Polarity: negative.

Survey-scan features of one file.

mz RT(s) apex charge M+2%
401.798 793 1.2e1 - -
431.777 793 7.6e0 - -
246.923 793 4.6e0 - -
127.923 794 1.5e1 - -
310.166 794 1.1e1 - -
129.926 794 1.0e1 - -
1270.202 794 5.1e0 - -
342.845 795 2.9e1 - -
529.699 795 1.6e1 - -
102.964 795 1.4e1 - -
124.960 795 8.1e0 - -
183.006 795 7.1e0 - -
260.804 796 1.3e1 - -
140.899 796 1.0e1 - -
259.807 796 9.1e0 - -
186.882 796 5.1e0 - -
158.934 797 9.6e0 - -
146.892 798 2.6e1 - -
713.156 798 1.2e1 - -
457.779 798 9.1e0 - -
180.880 798 7.1e0 - -
180.935 799 1.2e1 - -
297.227 799 1.0e1 - -
305.777 799 7.1e0 - -
429.793 800 2.1e1 - -
182.928 800 1.2e1 - -
104.927 800 1.0e1 - -
123.966 800 9.1e0 - -
252.856 800 8.4e0 - -
102.961 801 2.2e1 - -
206.868 801 1.4e1 - -
101.932 801 1.2e1 - -
160.931 801 1.2e1 - -
593.128 801 1.0e1 - -
527.690 801 8.6e0 - -
358.734 801 7.1e0 - -
102.929 802 2.6e1 - -
187.884 802 1.4e1 - -
381.209 802 9.7e0 - -
252.847 802 7.2e0 - -
101.962 803 2.1e1 - -
216.848 803 9.1e0 - -
190.849 803 7.7e0 - -
137.002 804 1.7e1 - -
188.878 804 6.1e0 - -
178.937 804 5.8e0 - -
568.698 805 9.1e0 - -
113.925 805 8.1e0 - -
192.883 805 7.1e0 - -
158.930 805 7.1e0 - -
144.915 806 1.2e1 - -
444.709 806 7.1e0 - -
208.856 806 7.1e0 - -
118.919 807 2.6e1 - -
219.825 807 8.1e0 - -
300.860 807 7.5e0 - -
240.855 809 2.1e1 - -
270.853 809 1.5e1 - -
238.863 809 1.2e1 - -
318.748 809 9.2e0 - -
527.704 809 9.1e0 - -
186.886 809 6.0e0 - -
342.841 810 2.7e1 - -
180.933 810 1.3e1 - -
429.783 811 1.8e1 - -
143.893 811 1.6e1 - -
746.488 811 7.1e0 - -
256.820 812 1.6e1 - -
140.891 812 1.4e1 - -
584.574 812 5.1e0 - -
144.880 813 2.0e1 - -
163.883 813 9.1e0 - -
126.901 813 7.1e0 - -
342.844 814 2.3e1 - -
206.865 814 1.3e1 - -
188.873 814 7.1e0 - -
113.921 814 6.7e0 - -
707.570 814 6.1e0 - -
118.922 815 1.7e1 - -
265.135 816 1.0e1 - -
348.804 816 8.3e0 - -
593.124 817 1.0e1 - -
325.168 817 8.1e0 - -
102.930 818 2.9e1 - -
146.890 818 2.0e1 - -
101.929 818 1.3e1 - -
104.925 818 1.2e1 - -
651.620 818 6.1e0 - -
174.855 819 2.7e1 - -
143.888 819 1.5e1 - -
134.887 819 1.1e1 - -
114.927 819 1.0e1 - -
192.923 819 7.1e0 - -
296.793 820 1.3e1 - -
114.931 820 1.0e1 - -
202.882 821 2.8e1 - -
176.851 821 2.0e1 - -
118.923 821 1.3e1 - -
206.872 821 1.0e1 - -
129.927 821 8.4e0 - -
117.924 822 2.3e1 - -
140.895 822 1.5e1 - -
148.895 822 1.3e1 - -
320.745 822 1.3e1 - -
146.918 823 2.0e1 - -
300.803 823 9.1e0 - -
184.891 824 8.9e0 - -
418.783 825 1.3e1 - -
307.777 825 9.1e0 - -
169.872 825 5.1e0 - -
340.848 826 2.0e1 - -
208.861 826 9.1e0 - -
485.268 827 2.5e1 - -
144.884 827 2.0e1 - -
264.798 827 1.0e1 - -
117.921 829 3.0e1 - -
137.003 829 1.4e1 - -
167.963 829 1.1e1 - -
160.930 830 1.3e1 - -
263.804 830 6.1e0 - -
242.889 831 1.4e1 - -
166.876 831 8.1e0 - -
745.478 832 1.6e1 - -
260.815 832 1.4e1 - -
319.742 832 5.1e0 - -
901.439 832 4.1e0 - -
177.858 833 5.1e0 - -
270.857 834 1.8e1 - -
353.187 834 9.1e0 - -
125.922 834 8.1e0 - -
101.965 835 1.6e1 - -
418.774 835 1.1e1 - -
234.866 835 8.5e0 - -
224.830 835 5.1e0 - -
184.885 836 1.1e1 - -
190.879 836 1.1e1 - -
348.816 836 9.1e0 - -
276.866 836 8.1e0 - -
124.963 836 5.1e0 - -
174.890 837 1.0e1 - -
114.933 840 9.1e0 - -
144.887 841 2.5e1 - -
298.776 841 1.1e1 - -
322.762 841 1.1e1 - -
167.968 841 8.1e0 - -
142.938 841 7.1e0 - -
401.788 841 6.2e0 - -
490.768 842 1.5e1 - -
939.406 842 5.1e0 - -
165.897 843 6.0e0 - -
529.689 844 9.1e0 - -
190.882 844 7.1e0 - -
187.881 844 6.1e0 - -
488.771 845 9.0e0 - -
848.472 845 8.1e0 - -
168.983 845 7.1e0 - -
118.889 845 5.1e0 - -
160.928 846 1.5e1 - -
137.003 846 1.5e1 - -
316.851 846 5.3e0 - -
952.378 846 5.3e0 - -
117.925 847 2.2e1 - -
112.981 847 2.1e1 - -
146.893 847 1.7e1 - -
167.964 848 1.2e1 - -
237.866 848 7.6e0 - -
592.634 849 5.6e0 - -
127.927 850 1.4e1 - -
798.521 850 4.8e0 - -
344.849 851 1.8e1 - -
325.171 851 1.7e1 - -
145.892 851 1.1e1 - -
184.896 852 8.1e0 - -
201.883 853 2.8e1 - -
174.859 853 2.6e1 - -
178.883 853 7.1e0 - -
309.158 853 7.1e0 - -
198.888 854 2.6e1 - -
166.879 855 1.2e1 - -
238.860 856 1.4e1 - -
136.891 856 1.1e1 - -
158.930 857 1.2e1 - -
140.896 857 1.1e1 - -
159.884 858 2.9e1 - -
246.856 858 1.5e1 - -
244.851 859 2.1e1 - -
178.834 860 1.2e1 - -
114.930 860 8.1e0 - -
202.883 861 2.5e1 - -
240.852 861 1.8e1 - -
143.892 861 9.1e0 - -
477.148 861 6.1e0 - -
144.916 862 1.8e1 - -
176.851 862 1.6e1 - -
342.835 862 1.5e1 - -
166.889 862 7.1e0 - -
102.931 863 2.7e1 - -
144.920 864 1.7e1 - -
123.965 864 9.8e0 - -
486.270 865 1.2e1 - -
